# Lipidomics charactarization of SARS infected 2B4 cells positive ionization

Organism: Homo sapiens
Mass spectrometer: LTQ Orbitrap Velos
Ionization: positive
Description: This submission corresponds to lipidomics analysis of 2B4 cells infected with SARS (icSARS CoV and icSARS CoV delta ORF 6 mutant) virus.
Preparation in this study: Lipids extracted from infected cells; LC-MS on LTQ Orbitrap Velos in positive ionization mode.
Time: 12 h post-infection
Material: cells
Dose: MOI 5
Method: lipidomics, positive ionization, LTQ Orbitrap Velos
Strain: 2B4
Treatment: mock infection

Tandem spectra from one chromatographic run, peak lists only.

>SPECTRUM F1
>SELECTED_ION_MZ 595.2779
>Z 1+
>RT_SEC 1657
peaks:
239.1589 373
321.9864 262
356.9807 22
538.3816 30
539.2982 49
576.5499 26
577.6022 153
578.2421 1000

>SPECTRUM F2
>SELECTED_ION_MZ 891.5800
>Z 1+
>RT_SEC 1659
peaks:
505.3197 72
539.3597 114
629.5596 230
630.5624 284
631.5763 1000
649.6085 54
671.4898 69
706.7385 123
831.5724 75
835.5782 64
856.6208 72
862.5560 207
873.5718 562
874.5017 163

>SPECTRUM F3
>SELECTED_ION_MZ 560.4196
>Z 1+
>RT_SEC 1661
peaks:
218.1311 62
251.1303 140
270.2481 55
417.2219 57
458.3634 57
500.4344 105
504.3692 775
514.3549 140
522.5304 78
524.3819 151
525.4609 81
530.5054 57
542.4691 1000
543.4061 394

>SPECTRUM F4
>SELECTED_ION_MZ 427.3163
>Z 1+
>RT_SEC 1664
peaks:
297.1890 23
315.1503 43
325.2708 35
327.1903 1000
328.0839 31
345.2169 79
353.1978 39
370.2584 29
371.2248 281
381.2818 57
397.2872 151
408.4633 33
409.3023 331
410.3102 46

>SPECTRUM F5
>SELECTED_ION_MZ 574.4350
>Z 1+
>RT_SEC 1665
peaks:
102.1273 1000
121.0640 41
137.0587 57
147.0801 39
165.0901 106
181.0845 113
270.2770 64
298.3096 88
319.1523 343
387.0144 42
500.2946 45
500.4070 69
518.3387 39
574.4395 81

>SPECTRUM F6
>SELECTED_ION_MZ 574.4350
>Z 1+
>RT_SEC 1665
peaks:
298.2632 109
319.1077 1000
375.1579 416
427.3318 127
445.1851 182
455.3164 142
500.4835 155
501.3549 129
517.3275 87
518.3009 675
538.4797 77
539.3679 123
556.4150 524
557.3480 286

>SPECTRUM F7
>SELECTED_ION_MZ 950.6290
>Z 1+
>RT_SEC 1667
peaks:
527.3743 24
543.3890 24
597.2333 58
599.3709 21
653.2170 263
691.3925 81
709.3032 850
709.9313 22
747.4342 172
765.3787 1000
803.5101 96
821.3927 208
859.5867 52
877.6848 29

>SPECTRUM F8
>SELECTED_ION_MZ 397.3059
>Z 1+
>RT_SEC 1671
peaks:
119.0234 105
243.2023 29
245.0780 25
263.0406 28
267.1482 26
271.1125 109
285.1821 78
315.1870 61
327.1888 1000
339.2975 22
341.1868 565
379.2738 173

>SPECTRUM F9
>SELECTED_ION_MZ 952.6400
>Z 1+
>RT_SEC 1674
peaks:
654.3238 226
655.3597 196
692.5140 154
709.3746 186
710.3423 625
711.3275 875
748.4246 140
749.4797 256
765.3658 160
766.4424 698
767.4009 1000
822.6809 126
823.5511 207
861.5806 125

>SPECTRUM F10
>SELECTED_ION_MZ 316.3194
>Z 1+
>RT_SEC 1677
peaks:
106.0377 365
204.2175 43
206.8943 35
232.0980 52
254.2107 37
259.0993 36
260.2513 328
270.2102 547
272.2946 54
274.2620 101
285.3498 61
297.3530 43
298.2425 1000
299.2075 97

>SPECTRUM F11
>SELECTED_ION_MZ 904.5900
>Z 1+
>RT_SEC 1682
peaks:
253.9972 75
270.2550 77
520.2851 74
535.5277 72
662.7969 155
786.6022 68
792.2889 87
845.5395 118
868.7213 165
874.7210 65
886.6201 1000
887.7366 562
892.7599 79
896.0514 236

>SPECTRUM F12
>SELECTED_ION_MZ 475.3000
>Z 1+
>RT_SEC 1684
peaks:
251.0459 81
270.2781 78
306.1317 25
307.1085 535
361.1901 36
362.1945 202
363.1699 1000
418.2571 122
419.2265 427
419.2700 274

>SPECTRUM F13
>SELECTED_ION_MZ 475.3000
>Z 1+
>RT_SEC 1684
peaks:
363.1752 106
418.3111 117
419.2507 1000

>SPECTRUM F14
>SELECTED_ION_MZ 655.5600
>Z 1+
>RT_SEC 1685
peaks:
145.0418 175
201.0944 151
203.0947 219
215.1033 155
267.1987 231
297.1922 192
315.2128 162
341.2580 777
342.2562 243
371.2590 854
599.3908 447
637.5211 314
638.3590 199
655.5538 1000

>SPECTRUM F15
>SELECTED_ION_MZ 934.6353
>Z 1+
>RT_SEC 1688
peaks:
527.2939 74
583.3464 40
637.3755 45
639.5629 39
674.7566 54
693.2946 295
731.4188 251
749.3853 1000
750.1003 47
787.5062 135
805.3851 291
843.5696 92
861.4171 66
899.6842 117

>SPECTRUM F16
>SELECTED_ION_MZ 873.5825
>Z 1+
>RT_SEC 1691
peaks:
184.0726 1000
185.0761 109
207.8041 27
222.0116 70
259.1674 66
269.2267 42
283.0178 299
287.2369 32
362.8116 25
406.1315 25
475.9227 29
591.5319 42
674.5106 38
716.4863 26

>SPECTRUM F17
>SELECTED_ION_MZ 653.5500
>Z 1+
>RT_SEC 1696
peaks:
145.0415 163
171.0540 150
185.0721 176
201.1183 159
267.2012 202
295.2653 198
313.2071 156
341.2802 1000
342.2719 181
367.2987 242
369.2545 524
597.3359 490
635.4188 293
653.5563 708

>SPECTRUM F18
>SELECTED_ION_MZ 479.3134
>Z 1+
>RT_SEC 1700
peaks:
316.3362 10
423.2378 479
424.2534 11
433.2951 15
443.3226 21
460.4806 13
461.3390 61
479.3173 1000

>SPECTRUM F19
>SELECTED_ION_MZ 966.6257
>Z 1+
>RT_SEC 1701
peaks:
599.4592 65
613.2244 164
669.2324 437
707.3922 67
725.3070 1000
763.3779 199
780.7499 76
781.4308 795
819.4343 162
837.4069 239
893.5308 119
931.6216 58
948.6234 128
949.6221 78

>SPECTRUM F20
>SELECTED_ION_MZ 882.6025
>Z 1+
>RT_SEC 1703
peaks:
184.1009 160
282.9345 90
430.4110 134
544.3448 347
572.4674 91
622.5153 418
627.5746 238
653.4019 91
664.3802 86
683.6161 124
795.5089 325
846.4764 142
864.4972 1000
865.3624 191

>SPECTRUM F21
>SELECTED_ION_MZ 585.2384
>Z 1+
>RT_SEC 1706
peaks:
211.1508 252
297.1823 22
339.9825 160
529.3211 34
566.4938 27
568.1390 1000

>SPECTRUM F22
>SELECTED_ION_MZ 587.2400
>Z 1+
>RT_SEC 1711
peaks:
211.1357 155
212.1472 50
213.2109 34
327.2677 22
339.9860 30
341.0574 40
341.9734 101
531.3285 40
568.4572 42
570.0915 1000
570.7681 31

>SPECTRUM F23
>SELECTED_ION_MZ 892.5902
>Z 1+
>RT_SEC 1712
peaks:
501.1793 190
502.1967 189
557.1802 178
558.2686 283
652.3354 217
690.3804 297
707.3663 284
708.3775 765
746.4448 547
763.4490 279
764.4328 1000
802.5296 290
820.5071 487
875.5832 224

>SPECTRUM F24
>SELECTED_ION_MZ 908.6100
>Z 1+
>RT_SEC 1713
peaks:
283.0665 261
570.4244 109
580.3762 112
626.5201 114
628.5969 110
647.6114 142
648.5817 1000
650.5389 343
723.5732 133
849.6624 124
872.6396 244
879.6633 319
890.5979 825
891.5775 219

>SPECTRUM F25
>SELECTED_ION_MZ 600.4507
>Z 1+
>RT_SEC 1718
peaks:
263.1843 43
269.1860 59
270.2453 69
298.2855 31
313.2426 632
314.2568 475
488.3836 64
543.3755 180
544.3741 1000
564.6479 34
565.4166 30
581.7577 40
582.5035 261
583.4457 229

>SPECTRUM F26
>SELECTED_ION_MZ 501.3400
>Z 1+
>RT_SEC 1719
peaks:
443.3201 127
444.3165 1000
445.2576 978
445.9516 43

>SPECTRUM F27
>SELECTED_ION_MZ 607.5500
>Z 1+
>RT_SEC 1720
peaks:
184.0319 143
247.1816 186
248.1819 152
265.2012 811
266.2039 889
267.1939 545
268.1879 324
321.2390 151
322.2303 234
323.2339 117
532.5291 199
533.4852 132
551.3546 372
589.4621 1000

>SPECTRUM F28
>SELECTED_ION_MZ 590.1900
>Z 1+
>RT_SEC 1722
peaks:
270.2743 54
298.2470 65
303.1618 66
307.3160 47
314.2785 57
449.3723 113
516.3899 53
530.4707 94
531.4498 97
533.3389 107
534.3531 84
571.4734 226
572.5323 452
573.4184 1000

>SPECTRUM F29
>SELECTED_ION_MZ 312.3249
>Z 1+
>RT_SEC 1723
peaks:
192.1526 218
237.2480 89
238.2644 100
241.0640 93
242.1775 55
255.1594 102
256.0736 209
270.1188 56
276.2508 177
277.2788 142
284.1696 190
293.3672 78
294.3559 1000
295.2147 411

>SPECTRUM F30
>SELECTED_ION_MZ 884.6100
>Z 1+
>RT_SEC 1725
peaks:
184.0744 95
282.9655 172
508.4044 79
524.4377 79
624.5490 191
625.6629 197
660.6104 76
685.3918 73
699.5956 78
848.6240 136
849.4914 90
856.6264 106
866.5875 1000
867.7092 167

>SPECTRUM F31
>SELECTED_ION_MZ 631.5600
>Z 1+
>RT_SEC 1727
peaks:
132.0676 73
271.2067 73
272.2018 81
291.2987 57
293.2479 60
341.2800 726
342.2790 1000
343.2788 344
345.2379 106
346.2572 142
347.2707 109
557.5290 65
613.4892 102
614.3821 81

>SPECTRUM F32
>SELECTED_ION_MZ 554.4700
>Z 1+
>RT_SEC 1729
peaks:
195.1373 49
196.1407 41
197.1431 11
281.1736 9
282.1773 13
283.1796 6
298.3095 74
299.3127 109
300.3159 51
343.2292 7
498.3916 9
535.4534 65
536.4567 176
554.4669 1000

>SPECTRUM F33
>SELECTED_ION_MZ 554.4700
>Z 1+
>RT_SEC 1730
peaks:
195.1102 30
196.1038 23
281.1916 34
282.1823 42
298.3107 240
299.3174 315
300.3124 116
332.2932 35
498.4229 236
534.5066 28
535.5255 894
536.5137 1000
537.6309 21

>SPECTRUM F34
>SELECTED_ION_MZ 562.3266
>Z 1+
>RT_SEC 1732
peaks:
206.1014 268
208.0914 91
224.1012 132
252.0958 500
255.0768 225
270.2686 131
311.1237 323
328.1324 666
488.2377 94
503.3538 243
506.3030 795
516.3187 1000
544.4359 598
545.4005 153

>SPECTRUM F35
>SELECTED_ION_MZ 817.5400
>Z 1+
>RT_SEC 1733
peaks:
184.0136 152
505.1382 69
605.5715 71
606.5563 450
630.5728 208
631.5909 228
632.5596 1000
761.5617 68
781.6110 82
782.5148 64
798.8447 74
799.6058 578
800.5787 132
817.5446 142

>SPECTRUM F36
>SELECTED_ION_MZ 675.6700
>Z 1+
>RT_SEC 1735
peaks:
97.9011 35
99.9636 36
125.0001 41
184.0724 1000
185.0757 282
186.0764 133
291.6816 35
322.0740 36
420.9214 36
445.4972 36
446.0869 35
474.2380 36
511.2427 35
518.9183 38

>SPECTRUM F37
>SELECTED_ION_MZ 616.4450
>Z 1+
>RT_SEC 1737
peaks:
341.2934 456
342.2757 210
343.2141 104
453.3492 141
483.4051 135
557.3790 165
560.3654 633
580.4543 112
581.5301 375
597.6205 223
598.5000 1000
599.3917 785
607.5837 418
616.4374 623

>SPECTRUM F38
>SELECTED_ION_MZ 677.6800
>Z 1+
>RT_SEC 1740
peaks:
183.9994 154
185.0138 25
304.2842 24
321.3231 29
322.2700 39
338.2932 510
339.2979 1000
340.2945 534
603.3359 62
617.4559 44
621.3552 168
622.3393 25
659.4611 98
660.4249 78

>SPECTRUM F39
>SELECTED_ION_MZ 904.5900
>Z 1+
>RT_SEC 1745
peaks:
287.0572 157
296.1802 98
299.0245 203
633.8259 107
637.4650 124
644.6682 135
719.5522 164
770.6188 140
843.1672 222
861.6060 121
868.7928 171
876.4570 99
886.5767 1000
887.6833 640

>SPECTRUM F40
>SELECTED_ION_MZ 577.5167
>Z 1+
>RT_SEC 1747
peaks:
134.9996 108
137.0426 66
149.0453 91
165.0950 61
237.1623 169
239.1687 478
247.1790 209
265.2077 1000
321.2179 360
341.2809 113
503.4291 223
521.3235 203
559.4354 238
560.4156 132

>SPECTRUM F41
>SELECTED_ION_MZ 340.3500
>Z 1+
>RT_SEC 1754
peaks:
199.1435 21
213.1688 23
227.1968 33
241.2165 36
255.2197 42
269.2389 35
283.2562 34
304.2841 521
305.2949 149
321.3512 26
322.3044 1000
323.3004 322

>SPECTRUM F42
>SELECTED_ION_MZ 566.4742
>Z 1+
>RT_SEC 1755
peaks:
270.2487 30
295.1809 37
298.2894 164
356.2661 37
510.3509 35
548.4836 1000
549.4775 109

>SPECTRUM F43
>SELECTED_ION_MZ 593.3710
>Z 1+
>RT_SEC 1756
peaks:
298.2824 396
299.2651 143
321.1948 69
459.2220 146
481.2494 71
519.2815 197
536.3357 175
537.3444 1000
547.4547 572
557.4715 65
574.5566 143
575.5140 735
576.3856 87
584.8090 116

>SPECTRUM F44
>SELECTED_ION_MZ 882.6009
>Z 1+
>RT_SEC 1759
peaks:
283.1422 151
497.2245 103
544.3997 333
578.3872 104
621.5388 108
622.5779 918
623.5764 192
795.5925 852
796.5695 147
836.6451 107
846.6468 119
847.8002 159
864.4618 1000
865.4364 483

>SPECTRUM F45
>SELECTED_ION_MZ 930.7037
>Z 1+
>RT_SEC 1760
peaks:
287.0277 281
581.5067 147
606.6226 128
621.3613 123
670.6479 152
707.5294 134
815.1149 134
874.6000 365
886.7054 171
894.7390 140
895.6096 194
905.8036 148
912.6194 1000
913.5835 371

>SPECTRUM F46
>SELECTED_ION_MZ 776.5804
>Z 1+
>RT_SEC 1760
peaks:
183.9967 824
184.8674 23
577.5270 460
591.5305 1000
758.5781 905
759.5964 20

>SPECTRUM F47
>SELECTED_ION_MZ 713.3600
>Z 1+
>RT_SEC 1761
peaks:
95.0854 33
109.1008 31
119.0852 137
155.0095 155
184.0729 97
185.0779 29
211.0359 69
298.3095 357
299.3128 305
444.3656 112
445.3699 146
535.5605 23
578.4396 291
579.4424 1000

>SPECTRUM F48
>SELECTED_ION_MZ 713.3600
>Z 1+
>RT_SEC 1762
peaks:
298.2739 26
577.5837 37
578.4642 516
579.4646 1000
639.3813 28
650.3188 59
657.4103 86
677.5085 23
683.5018 20
695.3921 150
696.3243 641

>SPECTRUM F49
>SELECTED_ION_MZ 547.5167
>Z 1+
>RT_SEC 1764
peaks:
209.2078 23
210.1716 1000
227.1770 332
505.3296 25
512.5158 37
529.5602 45
530.5026 806
531.1257 28

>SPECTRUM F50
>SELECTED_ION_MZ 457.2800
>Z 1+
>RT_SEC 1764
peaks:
289.0979 50
345.1602 458
401.2224 1000
457.2849 648

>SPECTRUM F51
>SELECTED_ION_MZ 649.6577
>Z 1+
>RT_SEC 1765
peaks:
95.0855 81
97.1010 43
111.1163 42
184.0727 768
185.0760 101
270.2769 67
303.3042 62
312.3247 1000
321.3149 71
338.3383 142
345.1420 39
411.8427 36
412.7264 33
623.5499 36

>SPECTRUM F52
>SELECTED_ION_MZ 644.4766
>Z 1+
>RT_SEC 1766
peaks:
132.0577 1000
191.1120 194
267.1989 245
285.1849 442
303.2549 175
341.2691 627
342.2635 244
359.2702 922
360.2622 255
569.6266 191
588.4409 163
609.4933 169
626.5117 551
627.5331 434

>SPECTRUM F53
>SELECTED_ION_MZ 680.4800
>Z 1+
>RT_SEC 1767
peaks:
95.0845 23
184.0726 789
185.1528 1000
195.1371 160
270.2786 31
281.1725 50
339.7753 22
340.0052 59
341.0067 35
341.9994 48

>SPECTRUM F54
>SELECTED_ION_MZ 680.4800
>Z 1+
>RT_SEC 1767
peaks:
184.0196 713
185.1210 1000
281.2084 117
321.2613 148
339.9982 223
341.0746 174
342.0124 300
460.3083 129
496.4645 242
568.3091 164
582.3174 115
624.3871 978
662.5522 560
663.5590 301

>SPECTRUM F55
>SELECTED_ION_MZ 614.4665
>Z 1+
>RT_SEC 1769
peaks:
275.0890 354
298.3240 89
327.3280 343
328.3204 202
338.3390 209
481.2790 894
527.3093 105
557.5002 134
558.3112 429
559.3706 108
579.5436 196
596.3330 650
597.3677 1000
598.1124 87

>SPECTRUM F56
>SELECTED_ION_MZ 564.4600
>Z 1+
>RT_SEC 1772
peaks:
221.0899 24
254.2269 20
265.1003 80
270.2502 1000
288.2670 21
316.3133 74
321.1790 29
332.3022 34
423.3433 34
508.4087 263
546.4595 284
547.4319 25

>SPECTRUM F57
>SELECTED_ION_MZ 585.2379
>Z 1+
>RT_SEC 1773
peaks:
211.1298 226
270.1822 43
297.1379 43
298.2327 65
299.2981 28
325.2111 22
339.9748 165
373.3620 27
374.2857 41
528.3294 37
529.3419 339
566.4492 102
568.0809 1000
568.7578 26

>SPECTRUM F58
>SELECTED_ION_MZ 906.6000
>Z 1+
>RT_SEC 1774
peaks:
568.4250 180
609.5643 203
645.6802 172
646.6059 1000
665.5231 318
700.6642 206
739.4385 183
772.5880 161
819.6169 148
847.5394 428
870.6312 211
871.8752 234
888.7204 640
889.7087 513

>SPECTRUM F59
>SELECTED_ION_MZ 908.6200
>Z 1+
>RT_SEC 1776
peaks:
255.2157 107
283.0462 174
286.8340 139
626.5295 78
647.5648 130
648.5375 1000
650.6259 372
849.4017 80
852.6561 95
864.7415 80
873.6578 240
879.6851 126
890.6659 800
891.6132 333

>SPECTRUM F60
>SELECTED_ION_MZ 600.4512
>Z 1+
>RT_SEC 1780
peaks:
269.1593 96
270.2440 138
271.3002 78
313.2434 1000
314.2382 472
453.3107 55
513.3699 212
543.0999 68
544.3696 293
564.4523 51
565.5153 71
581.7761 72
582.4185 366
583.4050 233
